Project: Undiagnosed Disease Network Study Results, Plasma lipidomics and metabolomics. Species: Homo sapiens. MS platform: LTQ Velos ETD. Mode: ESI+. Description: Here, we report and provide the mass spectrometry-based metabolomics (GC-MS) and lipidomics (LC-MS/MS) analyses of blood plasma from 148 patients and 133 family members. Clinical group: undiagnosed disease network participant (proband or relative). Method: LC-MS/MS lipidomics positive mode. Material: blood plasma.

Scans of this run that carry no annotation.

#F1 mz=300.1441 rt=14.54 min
Mz = { 283.250, 282.320, 265.206, 254.264, 222.192, 240.254, 210.967, 210.099, 237.794, 271.170 };
relInt = { 100, 47, 23, 22, 22, 18, 15, 12, 11, 8 };

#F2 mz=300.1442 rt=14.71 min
Mz = { 283.116, 282.103, 240.157, 252.125, 216.075, 241.087, 200.198, 212.193, 254.146, 272.283 };
relInt = { 100, 94, 48, 34, 28, 26, 26, 25, 21, 20 };

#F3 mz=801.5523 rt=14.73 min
Mz = { 184.073, 219.174, 185.077, 801.543, 125.000 };
relInt = { 100, 31, 11, 5, 4 };

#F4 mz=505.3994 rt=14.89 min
Mz = { 496.862, 487.351, 445.203, 488.320, 417.355, 329.201, 431.307, 447.246, 446.405, 375.237 };
relInt = { 100, 62, 17, 12, 7, 6, 6, 6, 5, 5 };

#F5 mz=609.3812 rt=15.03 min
Mz = { 591.434, 419.231, 592.502, 475.282, 553.315, 549.102, 551.252, 535.376, 590.466, 524.113 };
relInt = { 100, 72, 70, 45, 45, 42, 41, 28, 21, 18 };

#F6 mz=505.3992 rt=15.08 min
Mz = { 497.038, 487.320, 488.315, 445.223, 417.229, 469.400, 431.151, 371.237, 441.362, 428.295 };
relInt = { 100, 63, 17, 15, 11, 10, 9, 8, 8, 7 };

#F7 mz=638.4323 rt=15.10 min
Mz = { 548.488, 629.651, 620.540, 547.447, 582.164, 551.260, 621.429, 580.587, 514.555, 603.457 };
relInt = { 100, 15, 15, 14, 13, 13, 10, 8, 6, 6 };

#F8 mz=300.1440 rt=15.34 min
Mz = { 300.148, 283.273, 282.269, 240.087, 199.207, 241.750, 156.031, 247.274, 155.089, 127.043 };
relInt = { 100, 36, 31, 19, 8, 5, 5, 4, 4, 4 };

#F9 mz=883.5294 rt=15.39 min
Mz = { 623.376, 282.901, 601.459, 641.379, 264.935, 865.328 };
relInt = { 100, 95, 48, 6, 3, 3 };

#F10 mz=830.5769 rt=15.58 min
Mz = { 812.631, 685.424, 743.462, 745.534, 184.049, 645.441, 770.260, 813.561, 684.476, 772.600 };
relInt = { 100, 64, 52, 40, 40, 38, 24, 23, 22, 16 };

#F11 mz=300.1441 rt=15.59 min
Mz = { 282.260, 283.279, 205.179, 242.075, 264.270, 237.071, 195.092, 165.132, 109.139, 265.316 };
relInt = { 100, 89, 35, 27, 17, 14, 13, 12, 11, 11 };

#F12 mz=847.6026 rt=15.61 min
Mz = { 829.589, 789.396, 830.517, 787.510, 717.238, 788.510, 762.251, 815.555, 445.214, 657.634 };
relInt = { 100, 53, 48, 40, 38, 38, 32, 27, 23, 21 };

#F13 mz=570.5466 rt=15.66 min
Mz = { 514.196, 272.271, 513.209, 515.139, 225.182, 458.116, 254.254, 328.392, 553.351, 496.510 };
relInt = { 100, 34, 18, 14, 13, 10, 7, 6, 5, 4 };

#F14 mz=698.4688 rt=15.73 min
Mz = { 611.341, 681.355, 638.463, 639.470, 680.095, 650.505, 613.477, 612.563, 642.270, 662.681 };
relInt = { 100, 17, 8, 7, 6, 6, 5, 3, 3, 2 };

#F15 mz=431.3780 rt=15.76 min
Mz = { 164.999, 165.996, 402.276, 166.990, 413.268, 412.279, 403.252, 205.043, 206.031, 207.006 };
relInt = { 100, 63, 39, 35, 31, 28, 20, 17, 15, 10 };

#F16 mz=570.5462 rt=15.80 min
Mz = { 272.188, 225.086, 254.178, 514.220, 328.239, 496.438, 134.915, 271.214, 207.078, 137.010 };
relInt = { 100, 44, 21, 18, 16, 14, 10, 6, 5, 5 };

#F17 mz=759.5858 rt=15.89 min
Mz = { 741.435, 700.465, 699.501, 701.470, 504.038, 697.338, 618.567, 183.978, 281.128, 570.459 };
relInt = { 100, 70, 55, 54, 47, 44, 42, 39, 39, 35 };

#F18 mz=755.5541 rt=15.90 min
Mz = { 184.073, 570.548, 185.077, 638.451, 514.460, 125.000, 697.529 };
relInt = { 100, 18, 13, 9, 8, 3, 2 };

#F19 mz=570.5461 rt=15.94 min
Mz = { 272.220, 225.080, 254.222, 328.294, 496.441, 134.983, 271.255, 149.104, 137.074, 123.026 };
relInt = { 100, 45, 20, 16, 11, 10, 7, 7, 6, 6 };

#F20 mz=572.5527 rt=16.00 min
Mz = { 273.337, 272.303, 225.194, 226.230, 254.311, 497.514, 329.353, 274.289, 328.330, 135.147 };
relInt = { 100, 96, 47, 36, 21, 20, 19, 15, 13, 12 };

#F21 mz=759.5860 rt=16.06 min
Mz = { 699.326, 741.507, 701.413, 742.420, 700.389, 697.544, 635.389, 503.983, 281.010, 629.336 };
relInt = { 100, 79, 77, 60, 56, 31, 28, 23, 22, 18 };

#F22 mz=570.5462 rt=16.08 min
Mz = { 272.232, 225.149, 254.198, 328.254, 496.439, 135.006, 271.275, 553.333, 149.023, 137.045 };
relInt = { 100, 42, 22, 17, 15, 11, 10, 8, 6, 5 };

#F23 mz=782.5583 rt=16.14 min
Mz = { 183.998, 697.481, 185.016, 185.988 };
relInt = { 100, 86, 21, 6 };

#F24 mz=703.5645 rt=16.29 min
Mz = { 183.997, 184.994, 685.497, 185.995, 684.523 };
relInt = { 100, 31, 14, 11, 5 };

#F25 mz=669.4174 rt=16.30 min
Mz = { 499.240, 555.303, 556.305, 500.245, 611.366, 612.366, 443.168, 387.093, 283.267, 644.455 };
relInt = { 100, 96, 38, 31, 24, 16, 14, 11, 7, 6 };

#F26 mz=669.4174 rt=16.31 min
Mz = { 611.291, 544.400, 545.371, 651.536, 660.822, 652.299, 383.910, 609.404, 293.170, 539.167 };
relInt = { 100, 10, 9, 7, 4, 3, 3, 3, 2, 2 };

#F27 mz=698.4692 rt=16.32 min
Mz = { 499.241, 555.303, 611.364, 515.465, 639.456, 514.459, 638.449, 658.710, 539.863, 358.704 };
relInt = { 100, 78, 33, 30, 26, 19, 9, 7, 6, 6 };

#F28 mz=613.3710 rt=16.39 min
Mz = { 501.247, 500.244, 557.310, 445.184, 444.181, 556.306, 499.240, 613.375 };
relInt = { 100, 47, 30, 10, 7, 6, 5, 2 };

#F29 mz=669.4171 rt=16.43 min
Mz = { 611.349, 544.565, 610.317, 545.474, 422.147, 651.393, 640.112, 661.394, 622.562, 497.201 };
relInt = { 100, 11, 9, 9, 5, 5, 5, 4, 4, 3 };

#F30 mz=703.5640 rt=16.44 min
Mz = { 184.001, 185.000, 685.501, 186.025 };
relInt = { 100, 32, 17, 14 };
